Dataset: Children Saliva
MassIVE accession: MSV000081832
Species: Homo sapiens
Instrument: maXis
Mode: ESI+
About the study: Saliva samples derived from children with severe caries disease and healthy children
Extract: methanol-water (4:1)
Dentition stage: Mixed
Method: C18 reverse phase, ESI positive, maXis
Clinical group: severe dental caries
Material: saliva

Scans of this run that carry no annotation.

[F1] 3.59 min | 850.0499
ms2 = [(210.9608, 138), (238.9580, 111), (248.9169, 227), (268.0369, 99), (317.7905, 254), (367.1005, 132), (390.9799, 130), (432.9286, 161), (441.9159, 113), (577.7873, 128), (583.9755, 120), (635.9675, 105), (675.9780, 210), (681.0437, 107), (720.6452, 150), (740.6217, 169), (807.8978, 167), (808.0032, 1000), (808.0973, 126), (808.1577, 153), (835.9766, 105), (850.0414, 266)]

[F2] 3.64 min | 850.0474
ms2 = [(158.9641, 178), (195.1174, 367), (321.9241, 181), (385.8265, 258), (437.2029, 205), (451.9579, 216), (452.9603, 238), (472.1084, 184), (543.9793, 310), (575.3828, 164), (583.9827, 178), (586.9514, 225), (591.1950, 197), (625.0747, 156), (634.8137, 164), (675.9750, 200), (676.9955, 197), (714.8889, 238), (798.6903, 159), (808.0183, 1000), (809.0080, 244), (850.0519, 619)]

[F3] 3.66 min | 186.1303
ms2 = [(78.0064, 93), (97.0431, 115), (99.0613, 118), (127.0895, 23), (130.1257, 100), (144.9951, 113), (145.1087, 338), (146.1077, 54), (163.1137, 1000), (181.1265, 86)]

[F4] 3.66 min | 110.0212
ms2 = [(89.5071, 210), (98.5123, 1000), (99.0139, 314), (110.0237, 188)]

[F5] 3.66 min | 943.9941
ms2 = [(210.0674, 65), (338.8806, 65), (359.2460, 107), (409.8151, 133), (479.2010, 85), (487.8614, 83), (498.8814, 40), (501.1973, 127), (501.6739, 93), (563.7219, 92), (599.8602, 88), (650.4927, 152), (671.9136, 97), (680.4561, 88), (714.9681, 88), (731.0164, 62), (768.9909, 67), (773.0421, 97), (782.6652, 78), (796.0506, 48), (827.3691, 127), (943.9853, 1000)]

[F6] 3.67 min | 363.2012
ms2 = [(162.0199, 148), (163.0681, 938), (164.0839, 169), (177.0839, 538), (181.0150, 142), (207.1000, 581), (209.1153, 146), (223.1340, 165), (225.1056, 331), (239.1211, 121), (253.1436, 1000), (253.2021, 108), (255.1180, 110), (256.1212, 161), (269.1296, 133), (270.1436, 313), (305.1395, 138), (316.1873, 117), (325.1628, 161), (329.1912, 947), (330.1887, 456), (361.2356, 161)]

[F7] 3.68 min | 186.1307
ms2 = [(87.0610, 226), (100.9344, 226), (123.9430, 189), (124.0372, 118), (128.9502, 311), (129.1080, 218), (142.9948, 268), (145.1001, 140), (145.1154, 163), (156.9429, 53), (159.1205, 205), (163.1136, 311), (163.1359, 347), (168.1053, 276), (186.1282, 1000)]

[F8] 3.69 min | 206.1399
ms2 = [(128.9417, 83), (160.9825, 115), (170.1223, 131), (184.9637, 116), (188.1278, 90), (206.1368, 1000)]

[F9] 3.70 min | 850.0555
ms2 = [(108.0029, 241), (247.9328, 411), (274.9964, 250), (275.0518, 244), (351.9532, 173), (399.1973, 155), (410.9838, 152), (435.8488, 193), (441.9862, 176), (450.9575, 167), (451.9647, 143), (471.9580, 161), (533.6475, 256), (540.9710, 232), (561.9009, 164), (622.9304, 143), (675.9815, 348), (753.8716, 146), (803.3734, 289), (808.0073, 1000), (808.0839, 235), (850.0677, 464)]

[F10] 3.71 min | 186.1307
ms2 = [(99.0611, 65), (114.9703, 135), (119.9754, 139), (127.0914, 172), (128.1313, 129), (129.0582, 44), (139.1132, 96), (141.9602, 111), (145.1057, 377), (157.9731, 155), (163.1161, 1000), (163.9408, 211), (164.1218, 185), (181.0117, 168), (181.1219, 312), (186.1311, 436)]

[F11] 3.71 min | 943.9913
ms2 = [(233.1213, 119), (236.1328, 113), (361.8993, 89), (362.8857, 154), (428.8930, 108), (479.1047, 89), (485.8139, 60), (500.7206, 34), (532.0184, 69), (584.0410, 83), (642.6932, 113), (667.7286, 67), (673.0617, 57), (754.9609, 83), (767.3830, 147), (790.0799, 76), (823.8880, 55), (849.3861, 74), (865.8765, 154), (890.8775, 89), (896.7197, 92), (943.9927, 1000)]

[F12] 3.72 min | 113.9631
ms2 = [(113.0686, 251), (113.9772, 42), (114.0943, 1000)]

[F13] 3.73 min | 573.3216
ms2 = [(165.0847, 163), (178.0820, 237), (181.0818, 169), (195.0988, 272), (207.0992, 460), (208.0981, 183), (228.1369, 150), (274.9164, 166), (283.1505, 1000), (284.1582, 371), (298.8876, 169), (304.0737, 202), (309.0751, 223), (315.1737, 559), (315.1981, 213), (316.1852, 270), (317.1841, 185), (338.0951, 191), (345.9879, 188), (450.8228, 302), (542.0248, 193), (542.2866, 324)]

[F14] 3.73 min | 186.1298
ms2 = [(84.9402, 233), (114.9741, 295), (123.0802, 244), (127.0991, 316), (145.1028, 860), (146.1093, 241), (149.1260, 270), (158.1192, 189), (161.9673, 225), (163.1113, 886), (163.9416, 187), (166.9560, 215), (169.0814, 228), (186.1295, 1000)]

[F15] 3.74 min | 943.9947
ms2 = [(277.1412, 100), (444.7819, 45), (446.1798, 59), (496.9544, 61), (542.1367, 124), (544.8824, 61), (670.6408, 42), (693.7742, 50), (730.6958, 65), (770.3139, 159), (793.8861, 62), (805.0903, 92), (822.8031, 62), (828.6824, 97), (830.1445, 58), (843.4277, 62), (858.2889, 74), (862.9922, 79), (885.5094, 82), (886.0232, 61), (923.5470, 112), (943.9944, 1000)]

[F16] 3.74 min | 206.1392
ms2 = [(126.0907, 65), (160.1292, 149), (186.9485, 167), (206.1430, 1000)]

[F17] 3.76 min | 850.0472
ms2 = [(196.1060, 182), (205.1143, 200), (226.9165, 267), (359.9380, 145), (379.9222, 104), (411.0013, 150), (411.9434, 106), (451.8264, 111), (493.1573, 187), (520.9854, 189), (523.7959, 83), (563.9633, 173), (574.7809, 217), (583.9651, 120), (593.7229, 97), (757.8948, 108), (808.0015, 1000), (809.0291, 553), (810.0013, 180), (814.6874, 127), (815.9282, 90), (846.3348, 113)]

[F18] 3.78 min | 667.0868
ms2 = [(171.0976, 92), (190.9727, 63), (203.9878, 82), (248.9107, 59), (267.1505, 58), (309.9475, 80), (333.9199, 52), (351.0115, 62), (393.9639, 72), (398.9791, 46), (413.9763, 121), (465.8769, 59), (466.0429, 60), (475.9919, 86), (483.1843, 56), (543.8984, 85), (559.1015, 49), (573.9375, 108), (574.3564, 52), (574.6530, 75), (622.0283, 1000), (622.2258, 69)]

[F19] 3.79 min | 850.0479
ms2 = [(229.9286, 137), (268.0005, 90), (276.9704, 99), (362.2224, 108), (396.8426, 117), (469.1360, 90), (482.0158, 161), (503.8878, 133), (528.9294, 165), (543.9484, 133), (543.9814, 90), (582.9916, 135), (594.2183, 115), (629.3192, 97), (696.7467, 95), (719.8587, 144), (743.7109, 93), (769.8265, 119), (807.9940, 1000), (808.9941, 110), (831.1711, 93), (850.0536, 214)]

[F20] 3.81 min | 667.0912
ms2 = [(219.0278, 93), (267.9295, 134), (283.9577, 66), (331.9526, 113), (336.9554, 89), (382.1201, 120), (454.9838, 64), (476.9530, 118), (484.1806, 99), (529.0635, 186), (536.1230, 111), (539.9984, 177), (577.2656, 87), (618.6682, 118), (621.9702, 58), (622.0287, 1000), (622.9113, 72), (623.0415, 276), (623.2015, 74), (624.0312, 99), (629.1732, 107), (634.3524, 115)]

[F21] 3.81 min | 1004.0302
ms2 = [(224.0860, 261), (393.9286, 142), (454.8257, 159), (518.3521, 210), (530.9409, 207), (651.1981, 176), (707.6123, 196), (718.3315, 136), (740.6041, 159), (789.8734, 250), (814.5640, 114), (834.5632, 122), (841.1378, 153), (848.9901, 168), (880.5717, 188), (917.9999, 148), (943.9064, 216), (943.9841, 1000), (944.9724, 205), (945.0143, 151), (957.9929, 139), (967.7117, 153)]

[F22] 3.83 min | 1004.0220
ms2 = [(226.1065, 87), (228.1142, 71), (410.7571, 69), (419.7583, 59), (527.1306, 131), (573.7831, 69), (638.7797, 53), (643.0699, 84), (667.9697, 120), (671.1755, 62), (714.6724, 125), (746.5927, 59), (760.9346, 113), (767.1357, 66), (808.5112, 85), (865.6221, 88), (885.4743, 49), (895.0193, 71), (943.9917, 1000), (944.9913, 198), (946.0575, 71), (960.3420, 127)]

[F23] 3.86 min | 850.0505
ms2 = [(228.1212, 348), (289.0047, 208), (306.8320, 221), (309.9815, 161), (321.9682, 270), (360.9396, 166), (407.9382, 125), (425.9201, 257), (510.0198, 171), (525.0018, 164), (525.6159, 117), (543.0103, 143), (566.9521, 125), (591.1317, 132), (599.7357, 146), (622.7043, 255), (747.3853, 216), (806.9692, 213), (808.0107, 1000), (808.9998, 166), (809.9578, 117), (809.9976, 166)]

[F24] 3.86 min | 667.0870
ms2 = [(159.1186, 88), (229.9187, 99), (287.9581, 132), (291.1554, 67), (323.2244, 71), (331.9518, 101), (363.0288, 99), (371.9655, 60), (384.9747, 70), (417.2206, 70), (456.9654, 66), (475.9979, 145), (476.9867, 61), (536.6626, 77), (540.0069, 155), (540.9858, 67), (556.0065, 72), (586.6696, 86), (612.2202, 132), (622.0259, 1000), (622.0743, 107), (622.1205, 102)]

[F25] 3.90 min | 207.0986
ms2 = [(76.0743, 58), (117.0967, 65), (169.0789, 100), (171.9933, 50), (177.0879, 1000), (178.0940, 77), (184.9656, 27), (207.0988, 177)]

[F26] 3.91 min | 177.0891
ms2 = [(117.9536, 122), (177.0876, 1000)]

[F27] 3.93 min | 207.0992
ms2 = [(113.0605, 302), (114.0612, 311), (162.0047, 128), (177.0905, 1000), (178.0869, 294), (179.1462, 170), (188.1257, 443)]

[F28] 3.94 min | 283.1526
ms2 = [(109.1035, 225), (178.0921, 158), (203.1418, 231), (207.1001, 1000), (208.0788, 196), (209.1839, 171), (219.0143, 209), (224.0871, 247), (240.0938, 168), (253.1162, 361), (264.9289, 47), (265.2491, 136)]

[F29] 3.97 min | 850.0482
ms2 = [(247.9290, 86), (265.9980, 89), (276.9708, 108), (314.0776, 95), (328.9737, 61), (345.9975, 117), (360.9416, 77), (366.8806, 89), (481.9553, 86), (494.1240, 60), (516.0698, 60), (543.9642, 63), (585.9315, 100), (625.0703, 66), (712.0294, 67), (752.7925, 77), (807.9296, 76), (807.9938, 1000), (808.2835, 94), (809.0118, 72), (833.1420, 74), (850.0381, 148)]

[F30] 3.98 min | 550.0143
ms2 = [(83.0238, 260), (187.0932, 211), (224.0662, 187), (228.1204, 221), (268.8504, 45), (321.9268, 154), (350.9621, 178), (355.1888, 181), (413.1255, 290), (422.2826, 239), (425.9576, 190), (455.0232, 242), (456.0126, 151), (465.1620, 175), (490.9763, 82), (525.3019, 103), (526.9899, 1000), (527.4860, 208), (538.4976, 221), (539.4905, 239)]

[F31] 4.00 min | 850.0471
ms2 = [(228.9057, 162), (247.9294, 154), (286.9766, 177), (318.9474, 185), (338.0254, 209), (344.1682, 227), (346.9802, 193), (380.9396, 204), (421.9044, 201), (441.9923, 151), (473.1998, 235), (554.9741, 170), (563.9742, 217), (572.2062, 180), (675.9990, 253), (679.9802, 162), (739.9553, 151), (766.8925, 259), (808.0166, 1000), (808.9919, 363), (810.0093, 157), (850.0540, 345)]

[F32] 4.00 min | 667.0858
ms2 = [(182.9146, 117), (229.9108, 104), (270.0047, 100), (274.9234, 96), (290.9390, 110), (291.9370, 100), (312.9254, 103), (339.1308, 74), (393.9741, 103), (400.8583, 86), (415.9762, 117), (476.0009, 141), (491.4648, 106), (539.9598, 83), (540.0145, 89), (558.0070, 89), (582.1600, 76), (587.0096, 90), (622.0349, 1000), (624.8419, 133), (625.2245, 107), (664.0206, 89)]

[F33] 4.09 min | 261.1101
ms2 = [(124.0620, 101), (201.9126, 100), (211.9625, 62), (213.0783, 74), (237.0610, 48), (242.1758, 83), (261.1079, 1000)]

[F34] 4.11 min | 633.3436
ms2 = [(140.0671, 258), (141.0361, 215), (163.0701, 331), (177.0848, 1000), (183.1080, 242), (196.8718, 196), (207.1015, 966), (239.1309, 184), (245.1669, 172), (253.1305, 166), (256.1385, 334), (283.1518, 485), (301.1928, 169), (315.1805, 638), (350.1107, 218), (380.3470, 221), (382.2268, 203), (477.2535, 196), (566.9528, 258), (573.3577, 163), (583.2949, 337), (601.3054, 531)]

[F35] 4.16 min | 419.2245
ms2 = [(107.0862, 272), (172.9746, 163), (177.0874, 622), (187.0371, 158), (207.0977, 921), (226.1038, 136), (274.1566, 114), (279.7331, 92), (283.1484, 1000), (302.1480, 236), (316.8716, 209), (318.9700, 54), (341.0795, 166), (347.8947, 43), (353.9944, 247), (359.2063, 429), (362.0797, 95), (377.1864, 152), (396.1167, 120), (404.4045, 139), (417.3024, 125)]

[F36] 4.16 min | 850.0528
ms2 = [(224.0897, 156), (228.9169, 146), (252.0918, 101), (256.1118, 103), (359.9478, 105), (388.9180, 105), (401.1359, 133), (410.9393, 193), (543.9711, 210), (544.6311, 105), (563.9689, 173), (592.0068, 133), (657.2593, 141), (675.9727, 253), (686.3804, 188), (695.9871, 173), (718.6681, 111), (762.0915, 94), (808.0004, 1000), (808.9933, 167), (828.4112, 178), (850.0512, 338)]

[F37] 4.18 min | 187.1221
ms2 = [(112.1465, 128), (127.0919, 205), (147.0907, 341), (163.1076, 403), (163.9416, 238), (169.1299, 267), (181.1257, 179), (181.9452, 275), (187.1258, 1000)]

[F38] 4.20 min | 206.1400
ms2 = [(103.0747, 650), (163.9593, 880), (165.1356, 290), (165.9312, 1000), (166.9580, 790), (186.9497, 620), (188.1321, 720), (202.0485, 830)]

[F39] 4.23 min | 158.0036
ms2 = [(106.9932, 323), (116.9760, 1000), (124.9984, 256), (158.0013, 407)]

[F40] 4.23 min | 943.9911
ms2 = [(241.1391, 163), (245.1002, 125), (302.1681, 117), (395.2032, 111), (447.9777, 129), (452.0335, 111), (586.6398, 157), (589.8867, 87), (645.9608, 249), (650.6197, 83), (697.9166, 135), (713.5623, 76), (772.0984, 95), (830.0220, 50), (846.1021, 147), (865.1866, 99), (943.9953, 1000)]

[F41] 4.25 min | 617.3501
ms2 = [(163.0714, 77), (165.0868, 280), (166.0901, 76), (177.0899, 308), (178.0919, 125), (179.1044, 93), (195.0982, 1000), (207.0965, 322), (232.1588, 76), (269.0953, 80), (271.1485, 598), (283.1514, 513), (284.1526, 95), (315.1818, 159), (359.2033, 365), (377.2146, 84), (447.1323, 85), (467.1706, 87), (554.3296, 79), (585.3184, 487), (586.3271, 177), (587.3284, 170)]

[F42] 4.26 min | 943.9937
ms2 = [(214.9307, 103), (226.1093, 260), (330.9603, 143), (424.2543, 139), (474.8263, 151), (497.2154, 151), (501.6049, 85), (582.6461, 89), (606.7927, 169), (643.8951, 93), (664.8405, 78), (668.9178, 179), (743.0244, 125), (794.9498, 103), (801.8616, 87), (806.6069, 95), (814.8926, 107), (833.1047, 139), (845.8864, 81), (908.4828, 143), (913.1188, 207), (943.9976, 1000)]

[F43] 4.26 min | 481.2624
ms2 = [(177.0905, 1000), (177.1159, 317), (207.1010, 809), (223.0786, 191), (253.1607, 202), (265.8882, 208), (267.1190, 683), (283.1500, 366), (285.1068, 161), (304.0475, 183), (343.1762, 505), (352.7948, 186), (359.1991, 967), (361.2051, 167), (364.1824, 276), (377.2202, 145), (389.2150, 186), (405.9063, 227), (406.8264, 178), (446.9763, 164), (468.0369, 221), (479.2669, 156)]

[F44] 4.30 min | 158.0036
ms2 = [(102.0916, 299), (106.9924, 770), (116.9759, 1000), (124.9978, 730), (128.9439, 75), (131.0465, 586), (148.0163, 500)]

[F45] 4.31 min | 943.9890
ms2 = [(480.7257, 134), (507.7634, 47), (520.7681, 99), (637.5268, 181), (660.9589, 155), (706.9920, 101), (707.4011, 122), (708.7745, 101), (736.6411, 89), (811.0548, 165), (824.2076, 82), (854.7294, 125), (907.2361, 115), (911.0615, 82), (943.9940, 1000)]

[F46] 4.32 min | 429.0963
ms2 = [(82.9454, 45), (107.0480, 28), (120.0825, 30), (128.1544, 31), (167.0235, 59), (180.1353, 32), (182.0224, 51), (187.0211, 49), (190.0484, 33), (196.0388, 26), (207.1008, 26), (212.9035, 35), (226.0510, 87), (244.0643, 42), (262.0724, 35), (281.1727, 30), (282.0970, 36), (365.2117, 33), (367.2208, 34), (387.0878, 47), (427.2332, 32), (429.0928, 1000)]

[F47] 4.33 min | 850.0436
ms2 = [(305.0902, 168), (324.9262, 110), (339.1816, 119), (344.9588, 102), (370.0451, 112), (439.9233, 139), (442.0016, 135), (482.8842, 164), (531.7783, 119), (582.8950, 152), (608.9279, 137), (609.8904, 133), (628.0140, 156), (632.1398, 112), (661.0305, 106), (675.9771, 141), (677.9173, 158), (701.3499, 104), (718.1226, 123), (793.9491, 135), (804.9326, 114), (808.0031, 1000)]

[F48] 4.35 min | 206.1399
ms2 = [(170.1182, 109), (206.1390, 1000)]

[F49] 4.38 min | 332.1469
ms2 = [(101.0700, 112), (105.0329, 180), (151.0943, 112), (151.1564, 168), (195.0966, 119), (198.9057, 146), (203.1113, 139), (203.1313, 119), (229.1679, 165), (266.2511, 145), (271.1387, 189), (289.0753, 117), (291.1606, 78), (307.9033, 117), (316.9266, 46), (332.1477, 1000)]

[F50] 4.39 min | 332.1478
ms2 = [(141.1616, 64), (161.0542, 229), (166.8696, 107), (173.0253, 191), (223.1241, 119), (239.0171, 86), (304.1373, 91), (310.9967, 95), (330.0474, 81), (332.1453, 1000)]

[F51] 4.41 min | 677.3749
ms2 = [(177.0878, 304), (204.9697, 170), (207.0984, 1000), (224.1339, 209), (237.1165, 332), (269.1375, 170), (269.1709, 216), (283.1487, 334), (345.1875, 224), (359.1655, 203), (359.2067, 205), (424.8893, 192), (483.1081, 196), (521.2673, 228), (532.5287, 203), (583.3052, 271), (616.3525, 211), (629.3473, 198), (642.4240, 188), (645.2354, 209), (645.3382, 321), (646.3301, 209)]

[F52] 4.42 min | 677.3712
ms2 = [(177.0881, 223), (207.0968, 1000), (216.9260, 133), (225.1830, 122), (239.1286, 232), (253.1435, 168), (269.1309, 204), (283.1466, 801), (284.1696, 129), (285.1691, 121), (315.1785, 163), (345.1920, 138), (365.1843, 122), (484.2512, 126), (521.2747, 222), (546.8050, 140), (548.1248, 160), (593.0456, 160), (613.0655, 129), (615.3458, 119), (645.3445, 229), (646.4047, 133)]

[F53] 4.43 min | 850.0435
ms2 = [(203.1593, 206), (227.9247, 151), (228.1289, 97), (297.1075, 192), (316.8394, 145), (335.1295, 104), (411.9396, 111), (412.9377, 115), (423.8869, 106), (544.9761, 118), (597.0394, 95), (660.5213, 117), (675.9703, 117), (703.3755, 170), (723.7380, 104), (777.5733, 129), (778.7914, 99), (791.5264, 140), (806.9006, 118), (807.9991, 1000), (809.0068, 210), (810.0252, 213)]

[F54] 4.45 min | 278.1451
ms2 = [(149.0316, 425), (215.1790, 658), (218.9378, 600), (236.9973, 683), (238.0071, 741), (239.0927, 541), (276.0978, 583), (278.1440, 1000)]

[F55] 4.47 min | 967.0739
ms2 = [(236.9545, 37), (245.0051, 31), (276.9136, 30), (321.9200, 44), (342.0558, 29), (472.9907, 39), (494.9313, 38), (536.7898, 36), (573.9363, 29), (672.5413, 32), (675.9679, 40), (677.9746, 56), (678.9589, 36), (678.9924, 44), (789.9786, 102), (808.0718, 36), (922.0072, 1000), (923.0045, 272), (923.0817, 33), (923.9675, 35), (924.0149, 58), (924.0736, 30)]

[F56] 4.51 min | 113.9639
ms2 = [(113.0686, 173), (113.9644, 1000), (114.0938, 722), (114.1185, 33)]

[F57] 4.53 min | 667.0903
ms2 = [(228.1391, 193), (262.0654, 178), (269.9350, 221), (287.9558, 251), (327.0404, 251), (337.1622, 236), (347.8149, 190), (381.9116, 224), (394.9489, 224), (413.9724, 175), (454.9740, 169), (495.3274, 184), (540.0352, 218), (541.0079, 209), (560.0150, 212), (593.9952, 221), (595.8232, 242), (606.9787, 181), (608.6764, 184), (622.0190, 1000), (623.0330, 485), (624.0259, 273)]

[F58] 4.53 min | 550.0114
ms2 = [(115.9595, 284), (131.9782, 239), (206.0748, 232), (208.9677, 211), (224.9040, 214), (228.1236, 211), (281.2496, 173), (293.2107, 253), (311.1216, 225), (347.0346, 180), (357.9587, 336), (375.1398, 138), (493.2770, 242), (495.3101, 145), (506.3261, 135), (508.0310, 149), (510.4932, 346), (512.8944, 131), (518.4819, 214), (526.9822, 1000), (538.4939, 491), (550.0173, 242)]

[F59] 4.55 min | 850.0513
ms2 = [(225.9286, 91), (286.9976, 93), (292.9282, 155), (307.2358, 91), (395.0779, 113), (402.1688, 113), (453.9473, 69), (545.9689, 96), (563.9886, 104), (655.9674, 79), (656.9903, 127), (676.0017, 157), (728.8533, 70), (730.5898, 82), (746.0694, 88), (764.0217, 143), (765.8444, 84), (790.9167, 115), (808.0037, 1000), (829.2413, 122), (835.8809, 66), (850.0518, 304)]

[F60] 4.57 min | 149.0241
ms2 = [(121.0291, 256), (130.0065, 208), (132.0041, 164), (149.0250, 1000)]

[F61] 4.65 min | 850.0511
ms2 = [(222.9874, 176), (229.1280, 155), (238.9576, 142), (247.9311, 129), (271.1308, 116), (294.9195, 140), (383.9926, 144), (387.0165, 234), (408.8525, 120), (421.0976, 148), (432.9345, 181), (460.0757, 153), (518.7582, 166), (523.9584, 153), (562.1801, 187), (653.3533, 187), (669.8991, 123), (680.5353, 118), (682.1379, 140), (739.8187, 211), (807.9966, 1000), (808.9941, 135)]

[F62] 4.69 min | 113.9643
ms2 = [(113.0697, 141), (114.0899, 1000)]

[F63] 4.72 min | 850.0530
ms2 = [(227.9277, 174), (256.9660, 166), (331.9958, 193), (338.9196, 150), (340.9183, 145), (383.1700, 129), (395.2196, 251), (433.1398, 135), (445.0450, 129), (494.6917, 145), (523.9468, 132), (625.0961, 216), (626.2868, 142), (636.9946, 208), (675.9772, 229), (677.0253, 232), (696.9995, 161), (728.9515, 153), (752.7497, 148), (808.0093, 1000), (809.0002, 272), (836.4913, 135)]
